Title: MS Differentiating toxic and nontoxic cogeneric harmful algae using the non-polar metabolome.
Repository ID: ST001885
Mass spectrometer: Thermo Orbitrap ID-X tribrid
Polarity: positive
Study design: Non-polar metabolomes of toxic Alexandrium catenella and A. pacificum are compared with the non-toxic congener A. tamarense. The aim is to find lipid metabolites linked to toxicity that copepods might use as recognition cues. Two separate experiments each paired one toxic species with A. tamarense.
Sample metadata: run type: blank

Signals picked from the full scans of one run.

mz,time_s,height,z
173.449,289,1.6e5,-
537.572,289,1.3e5,-
552.583,289,1.1e5,-
419.316,289,5.2e4,-
428.337,289,5.1e4,-
501.475,290,3.7e5,-
1229.045,290,1.8e5,1
523.531,290,1.3e5,1
721.507,290,4.3e5,1
524.551,290,3.3e5,1
1163.922,290,1.7e5,1
1070.756,290,7.4e4,1
722.527,291,4.5e5,1
1075.712,291,3.4e5,1
1398.989,291,2.9e5,1
792.606,291,2.0e5,-
173.448,291,1.9e5,-
777.569,291,1.7e5,1
438.467,291,1.5e5,1
694.496,291,1.4e5,-
1243.060,291,1.0e5,1
1055.744,291,9.7e4,1
753.423,291,9.1e4,-
794.585,291,7.0e4,-
662.441,291,5.2e4,-
701.410,292,2.8e5,1
722.510,292,2.3e5,1
502.479,292,1.7e5,-
1369.937,292,1.7e5,-
793.609,292,1.7e5,-
706.496,292,1.4e5,-
1383.953,292,9.6e4,-
749.539,292,8.2e4,-
1851.283,292,6.7e4,-
780.569,292,7.3e4,-
964.591,292,7.1e4,-
670.187,292,5.8e4,-
313.274,292,5.4e4,-
791.549,293,1.9e5,1
722.510,293,1.7e5,-
909.613,293,7.8e4,-
608.634,293,5.5e4,-
476.483,293,5.4e4,-
738.588,294,6.9e4,-
958.755,294,6.7e4,-
350.342,294,5.7e4,-
734.739,294,5.5e4,-
1040.818,295,1.4e5,1
848.272,295,1.2e5,-
1133.311,295,5.5e4,-
1136.875,295,5.4e4,-
850.271,296,5.3e4,-
726.433,297,9.2e4,1
792.656,297,8.5e4,-
740.449,297,6.7e4,-
814.619,297,5.7e4,1
609.611,299,5.9e4,-
793.659,299,5.1e4,-
818.672,299,6.0e4,1
501.475,300,3.6e5,1
524.551,300,2.8e5,1
537.547,300,6.5e4,1
891.752,300,5.7e4,1
523.531,300,1.4e5,1
552.583,300,9.0e4,1
666.640,301,1.3e5,1
438.467,301,6.4e4,1
706.619,303,5.3e4,1
677.649,303,7.8e4,-
493.408,304,2.2e5,-
996.792,304,1.9e5,1
1092.849,304,6.8e4,1
678.652,305,5.4e4,-
696.650,305,5.3e5,1
459.424,305,6.4e4,-
551.465,305,5.0e4,1
1022.808,307,6.8e4,-
1174.357,308,3.0e5,1
1173.337,308,4.1e5,1
1187.353,308,8.0e4,1
1167.255,308,5.6e4,1
1151.281,309,1.1e5,1
747.782,309,8.3e4,1
1048.823,312,1.1e5,1
952.766,313,2.6e5,1
467.493,313,2.6e5,1
554.598,313,2.4e5,1
568.614,313,1.4e5,1
581.573,314,5.7e4,-
978.782,316,9.4e4,1
610.625,316,7.6e4,1
912.874,317,2.0e5,1
603.520,317,6.6e4,-
850.786,318,6.4e4,-
876.802,318,6.3e4,1
616.533,318,1.7e5,1
568.566,318,1.0e5,1
927.672,318,9.5e4,1
429.405,318,5.5e4,-
602.518,319,4.1e5,1
